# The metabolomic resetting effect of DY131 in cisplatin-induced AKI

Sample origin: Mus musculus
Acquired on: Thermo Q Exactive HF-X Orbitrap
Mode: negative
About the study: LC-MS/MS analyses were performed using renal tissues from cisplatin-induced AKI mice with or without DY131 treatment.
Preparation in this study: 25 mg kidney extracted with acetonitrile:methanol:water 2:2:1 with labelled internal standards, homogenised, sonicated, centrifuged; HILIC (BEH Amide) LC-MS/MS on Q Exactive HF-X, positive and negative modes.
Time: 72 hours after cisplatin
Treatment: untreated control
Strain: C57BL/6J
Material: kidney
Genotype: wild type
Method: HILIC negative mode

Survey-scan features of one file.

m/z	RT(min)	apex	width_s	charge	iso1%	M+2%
152.995	4.76	1.1e7	5	1	3	-
282.084	4.77	3.9e6	4	1	10	-
203.082	4.77	7.2e5	5	1	13	-
103.039	4.77	4.1e5	10	-	-	-
286.003	4.77	3.1e5	5	-	-	-
123.901	4.79	2.6e5	48	-	-	-
218.102	4.80	2.3e6	4	1	9	-
130.086	4.82	2.0e7	6	1	7	-
133.105	4.82	1.7e6	5	-	-	-
364.282	4.83	3.1e5	4	1	23	-
222.134	4.85	1.5e7	4	1	9	-
293.208	4.85	1.1e6	4	1	13	-
208.118	4.85	2.6e5	4	-	-	-
224.165	4.86	5.2e5	6	1	14	-
176.092	4.89	1.1e6	4	-	-	-
152.995	4.91	3.6e6	5	1	3	-
175.984	4.91	5.6e5	5	-	-	-
304.097	4.92	3.0e5	6	1	10	-
182.031	4.97	2.7e5	6	-	-	-
201.024	5.03	6.1e5	44	-	-	-
116.034	5.08	3.9e5	11	-	-	-
182.031	5.14	3.0e5	6	-	-	-
148.043	5.16	2.9e6	7	1	6	4
181.071	5.17	5.7e5	5	-	-	-
135.970	5.19	5.1e5	21	-	-	-
217.002	5.20	1.8e6	30	1	8	-
215.032	5.22	2.8e6	4	1	6	-
242.051	5.22	1.6e6	6	1	8	-
160.060	5.22	3.4e5	5	-	-	-
158.045	5.22	2.7e5	26	-	-	-
185.021	5.23	9.1e6	4	1	4	-
128.034	5.23	9.3e5	5	-	-	-
365.085	5.23	4.1e5	4	-	-	-
124.006	5.28	2.2e8	5	1	2	4
249.022	5.28	1.1e7	4	1	3	10
79.956	5.28	3.5e6	5	-	-	-
499.051	5.28	1.3e6	4	-	-	-
304.070	5.28	9.0e5	7	1	7	-
624.064	5.28	5.5e5	3	-	-	-
123.626	5.28	4.3e5	5	-	-	-
874.093	5.28	4.1e5	4	-	-	-
749.080	5.28	3.4e5	5	-	-	-
81.952	5.28	2.9e5	5	-	-	-
404.192	5.33	6.5e5	4	-	-	-
146.045	5.33	5.1e5	5	-	-	-
271.004	5.36	3.3e5	9	-	-	-
128.034	5.37	5.6e7	5	1	6	-
308.098	5.37	4.8e6	5	1	11	-
367.104	5.39	6.4e5	8	-	-	-
116.070	5.40	6.1e6	6	-	-	-
179.055	5.40	4.9e6	7	-	-	-
119.034	5.40	2.7e6	438	-	-	-
215.032	5.40	2.2e6	6	1	5	-
113.023	5.40	2.1e6	7	1	5	-
239.077	5.40	1.6e6	8	1	10	-
242.051	5.40	1.0e6	6	1	8	-
161.045	5.40	8.1e5	9	-	-	-
143.034	5.40	3.5e5	8	-	-	-
85.028	5.40	2.7e5	9	-	-	-
340.103	5.42	3.3e5	4	-	-	-
180.066	5.45	2.2e6	5	1	10	-
155.001	5.45	3.1e5	68	-	-	-
135.029	5.53	1.2e6	6	-	-	-
114.055	5.54	3.8e6	4	-	-	-
134.046	5.56	2.9e6	4	-	-	-
360.071	5.56	2.6e5	3	-	-	-
212.032	5.57	3.3e5	4	-	-	-
352.944	5.62	1.1e7	5	1	10	20
254.968	5.62	7.1e6	5	1	7	14
450.921	5.62	6.6e6	5	1	9	32
548.899	5.62	2.9e6	5	1	14	40
646.874	5.62	1.8e6	5	1	17	40
746.852	5.62	4.1e5	4	-	-	-
842.829	5.62	3.8e5	4	-	-	-
882.764	5.62	2.7e5	5	-	-	-
156.990	5.63	1.2e8	6	1	4	7
744.851	5.63	8.8e5	5	-	-	-
408.911	5.63	6.7e5	5	-	-	-
686.809	5.63	5.0e5	5	-	-	-
310.934	5.63	5.0e5	6	-	-	-
142.974	5.63	4.8e5	7	-	-	-
784.787	5.63	4.0e5	5	-	-	-
506.888	5.63	3.8e5	5	-	-	-
156.449	5.63	3.6e5	5	-	-	-
157.533	5.63	3.3e5	6	-	-	-
588.832	5.63	3.0e5	5	-	-	-
786.787	5.63	2.6e5	5	-	-	-
124.006	5.66	1.5e6	4	-	-	-
179.055	5.66	2.6e5	5	-	-	-
134.046	5.68	2.8e6	4	-	-	-
224.165	5.68	5.0e5	7	1	13	-
244.093	5.68	3.0e5	3	-	-	-
88.039	5.71	5.9e5	4	-	-	-
135.029	5.83	2.3e6	8	-	-	-
131.034	5.98	6.9e5	5	1	8	-
193.985	5.99	3.7e5	3	-	-	-
163.024	5.99	2.9e5	9	-	-	-
108.011	6.07	1.4e6	4	-	-	-
294.029	6.07	2.8e5	6	1	12	-
103.002	6.09	3.0e5	5	-	-	-
245.042	6.12	1.5e6	5	-	-	-
135.970	6.12	5.3e5	31	-	-	-
146.965	6.12	3.3e5	11	-	-	-
88.039	6.17	1.4e7	6	-	-	-
130.061	6.17	4.6e6	3	-	-	-
134.046	6.17	1.9e6	7	-	-	-
224.165	6.17	5.2e5	7	-	-	-
112.050	6.17	4.7e5	5	-	-	-
212.064	6.18	3.3e6	4	-	-	-
170.042	6.18	1.5e6	5	-	-	-
294.068	6.18	7.2e5	4	-	-	-
141.016	6.20	1.1e8	5	1	5	1
223.019	6.20	9.8e6	5	1	6	-
305.022	6.20	7.6e6	4	1	8	-
387.025	6.20	3.9e6	4	1	11	-
469.029	6.20	1.7e6	4	-	-	-
99.005	6.20	1.3e6	7	-	-	-
181.008	6.20	1.1e6	5	-	-	-
345.015	6.20	7.5e5	5	-	-	-
263.012	6.20	6.1e5	4	-	-	-
551.031	6.20	5.9e5	4	-	-	-
574.992	6.20	4.2e5	3	-	-	-
122.021	6.20	4.1e5	6	-	-	-
410.987	6.20	3.9e5	5	-	-	-
427.017	6.20	3.9e5	4	-	-	-
127.000	6.20	3.9e5	5	-	-	-
143.990	6.20	3.2e5	5	-	-	-
328.984	6.20	3.1e5	5	-	-	-
492.988	6.20	3.0e5	5	-	-	-
179.037	6.20	2.9e5	5	-	-	-
195.050	6.23	6.7e6	5	1	7	-
220.118	6.23	1.0e6	4	-	-	-
146.081	6.23	5.2e5	4	-	-	-
172.957	6.23	3.0e5	7	-	-	-
200.053	6.24	3.0e5	5	-	-	-
118.050	6.26	2.4e6	8	-	-	-
198.049	6.26	5.1e5	4	-	-	-
131.034	6.29	3.5e5	6	-	-	-
165.018	6.37	1.8e6	6	1	8	-
135.970	6.37	4.5e5	33	-	-	-
121.028	6.37	4.2e5	7	-	-	-
146.965	6.40	8.7e5	15	-	-	-
74.024	6.41	2.3e6	5	-	-	-
156.027	6.41	4.0e5	5	-	-	-
103.002	6.43	3.3e5	8	-	-	-
167.996	6.49	4.3e5	9	-	-	-
152.985	6.51	7.4e5	4	-	-	-
145.013	6.52	3.2e6	3	-	-	-
101.023	6.52	1.5e6	5	-	-	-
161.045	6.55	1.6e6	5	1	6	-
145.061	6.58	1.4e7	6	1	5	-
127.050	6.58	7.2e5	6	-	-	-
313.112	6.58	5.2e5	5	1	12	-
128.034	6.58	4.6e5	6	-	-	-
230.039	6.58	3.6e5	6	-	-	-
197.032	6.62	3.6e5	5	-	-	-
115.002	6.65	3.5e6	4	-	-	-
104.034	6.65	1.5e6	7	-	-	-
131.045	6.68	1.1e6	7	1	5	-
195.050	6.69	1.6e6	6	1	6	-
135.029	6.71	6.1e5	6	-	-	-
188.103	6.72	4.1e5	5	-	-	-
152.001	6.74	4.7e5	6	-	-	-
115.039	6.74	3.1e5	5	-	-	-
242.079	6.77	1.7e7	5	1	7	1
316.116	6.77	1.4e7	5	1	11	2
171.005	6.77	4.2e5	5	-	-	-
573.220	6.77	3.5e5	4	-	-	-
117.018	6.78	2.6e7	5	1	4	-
99.007	6.78	6.8e5	8	-	-	-
121.043	6.78	4.3e5	4	-	-	-
374.121	6.78	2.9e5	4	-	-	-
73.028	6.78	2.8e5	6	-	-	-
281.027	6.80	7.3e5	5	-	-	-
188.055	6.83	4.8e6	4	-	-	-
138.969	6.83	8.8e5	4	-	-	-
181.985	6.83	3.9e5	4	-	-	-
179.055	6.85	4.2e7	5	1	6	1
239.077	6.85	2.4e7	5	1	9	2
193.034	6.85	6.9e6	5	1	6	-
161.045	6.85	3.2e6	5	1	8	-
87.007	6.85	1.0e6	5	-	-	-
125.023	6.85	7.4e5	5	-	-	-
113.023	6.85	4.5e5	5	-	-	-
146.045	6.86	6.1e6	5	-	-	-
215.032	6.86	1.6e6	4	-	-	-
102.055	6.86	4.2e5	5	-	-	-
214.048	6.89	1.1e7	5	-	-	-
253.049	6.89	3.1e6	4	1	7	4
267.011	6.89	3.4e5	4	-	-	-
147.029	6.91	8.7e6	4	1	5	-
129.018	6.91	1.0e6	5	-	-	-
103.039	6.91	2.8e5	4	-	-	-
174.040	6.92	5.3e6	5	1	6	-
572.079	6.92	7.5e5	4	1	20	-
315.081	6.97	6.0e5	6	1	9	-
146.045	6.98	8.6e7	5	1	5	1
102.055	6.98	7.2e6	5	-	-	-
128.034	6.98	6.2e6	5	-	-	-
784.148	6.98	8.4e5	5	1	36	-
152.058	6.98	5.6e5	4	-	-	-
156.029	6.98	3.6e5	5	-	-	-
168.027	6.98	2.9e5	5	-	-	-
226.995	7.00	5.6e5	5	-	-	-
261.073	7.00	3.8e5	4	-	-	-
135.970	7.03	4.8e5	89	-	-	-
250.057	7.04	7.0e5	6	1	9	-
160.024	7.06	4.1e5	5	-	-	-
133.013	7.09	8.9e6	7	1	4	1
132.029	7.11	8.2e6	7	-	-	-
115.002	7.11	8.5e5	7	-	-	-
88.039	7.11	7.7e5	9	-	-	-
245.114	7.11	6.2e5	4	-	-	-
382.100	7.15	8.2e5	4	1	15	-
273.038	7.15	6.5e5	4	-	-	-
302.135	7.17	2.9e5	5	-	-	-
160.060	7.18	9.3e5	5	-	-	-
486.042	7.20	6.2e5	5	1	16	-
468.032	7.20	5.8e5	5	-	-	-
193.038	7.25	7.0e5	19	1	6	-
198.016	7.25	3.4e5	4	-	-	-
171.005	7.32	2.9e5	6	-	-	-
110.984	7.36	2.6e6	7	-	-	-
78.958	7.36	1.0e6	7	-	-	-
188.962	7.36	3.1e5	9	-	-	-
203.066	7.37	9.8e5	5	1	7	-
185.056	7.37	4.2e5	5	-	-	-
558.065	7.40	2.2e6	4	1	16	-
560.080	7.45	1.2e6	4	-	-	-
241.022	7.47	4.3e5	6	-	-	-
155.000	7.48	5.9e5	135	-	-	-
346.055	7.50	8.3e6	5	1	11	2
693.117	7.50	3.6e5	4	1	23	-
153.990	7.51	1.4e6	5	-	-	-
251.958	7.53	3.2e5	4	-	-	-
239.016	7.54	6.2e5	10	1	9	-
444.022	7.54	3.3e5	6	-	-	-
96.959	7.56	3.0e7	5	-	-	-
171.005	7.56	1.2e7	6	1	3	-
194.927	7.56	7.7e6	4	-	-	-
606.074	7.56	2.2e6	5	1	23	7
268.973	7.56	2.1e6	6	1	4	-
98.955	7.56	1.1e6	5	-	-	-
196.923	7.56	6.4e5	4	-	-	-
302.533	7.56	3.6e5	4	-	-	-
174.937	7.59	5.3e5	10	-	-	-
540.054	7.61	1.7e6	5	1	16	-
662.102	7.61	9.2e5	5	1	23	-
236.947	7.62	4.0e5	6	-	-	-
310.993	7.62	3.5e5	6	-	-	-
138.979	7.64	2.0e6	7	-	-	-
173.008	7.65	3.8e5	6	-	-	-
229.011	7.67	1.3e6	5	-	-	-
207.991	7.67	3.5e5	11	-	-	-
420.996	7.68	5.4e5	5	1	12	-
323.028	7.70	2.4e6	6	1	9	1
361.066	7.73	5.4e5	6	1	11	-
428.025	7.73	3.7e5	4	-	-	-
484.026	7.73	2.6e5	3	-	-	-
298.070	7.76	3.7e5	5	-	-	-
300.049	7.76	3.0e5	13	1	11	-
565.047	7.78	1.4e6	7	1	16	4
347.039	7.79	5.3e6	5	1	11	-
356.098	7.79	1.3e6	4	-	-	-
136.963	7.79	1.3e6	5	-	-	-
212.979	7.79	1.2e6	4	-	-	-
291.963	7.81	9.0e5	4	-	-	-
445.052	7.81	5.0e5	4	-	-	-
129.018	7.85	1.9e6	4	-	-	-
173.008	7.85	6.7e5	4	-	-	-
85.028	7.85	6.0e5	5	-	-	-
175.024	7.90	1.8e6	4	-	-	-
167.996	7.92	3.4e5	5	-	-	-
96.968	7.93	1.3e7	15	-	-	-
194.945	7.93	1.4e6	8	-	-	-
176.935	7.93	6.4e5	9	-	-	-
239.981	7.93	5.8e5	5	-	-	-
629.136	7.95	3.6e5	4	-	-	-
145.013	7.95	3.0e5	4	-	-	-
146.045	7.95	2.8e5	5	-	-	-
136.963	7.96	2.2e6	5	-	-	-
276.951	7.96	1.2e6	4	-	-	-
322.044	7.98	3.6e5	6	-	-	-
426.022	7.99	1.1e6	6	1	11	-
178.026	7.99	3.9e5	15	-	-	-
166.974	8.03	6.3e5	4	-	-	-
242.990	8.03	2.8e5	5	-	-	-
184.984	8.04	3.8e5	5	-	-	-
140.011	8.06	7.2e6	6	-	-	-
362.051	8.06	5.2e5	6	1	13	-
237.988	8.06	3.2e5	6	-	-	-
154.974	8.07	9.2e6	6	1	2	-
78.958	8.07	3.3e6	17	-	-	-
310.956	8.07	3.2e6	5	1	4	-
117.018	8.07	1.3e6	6	-	-	-
252.942	8.12	7.9e5	13	-	-	-
211.000	8.12	4.7e5	7	-	-	-
350.951	8.20	2.6e5	4	-	-	-
242.079	8.29	1.6e6	7	1	9	-
168.042	8.29	1.3e6	7	1	4	-
579.027	8.35	9.7e5	4	1	17	-
292.947	8.37	2.8e6	5	1	5	-
136.963	8.37	2.0e6	5	-	-	-
376.030	8.38	3.0e5	6	-	-	-
273.001	8.40	4.9e5	5	-	-	-
387.116	8.40	3.4e5	6	-	-	-
136.963	8.48	1.4e6	7	-	-	-
234.941	8.48	7.1e5	6	-	-	-
241.058	8.52	2.0e6	7	1	7	1
174.987	8.68	5.2e5	29	-	-	-
173.103	8.82	3.4e5	8	-	-	-
288.949	8.87	2.8e5	82	-	-	-
145.097	8.95	4.0e5	7	-	-	-
174.946	9.22	5.6e5	75	-	-	-
191.019	9.57	8.4e5	58	-	-	-
194.905	9.92	6.6e5	65	-	-	-
172.957	9.97	5.8e5	55	-	-	-
135.944	9.99	3.4e5	7	-	-	-
208.934	10.07	3.2e5	33	-	-	-
146.965	10.96	4.7e5	43	-	-	-
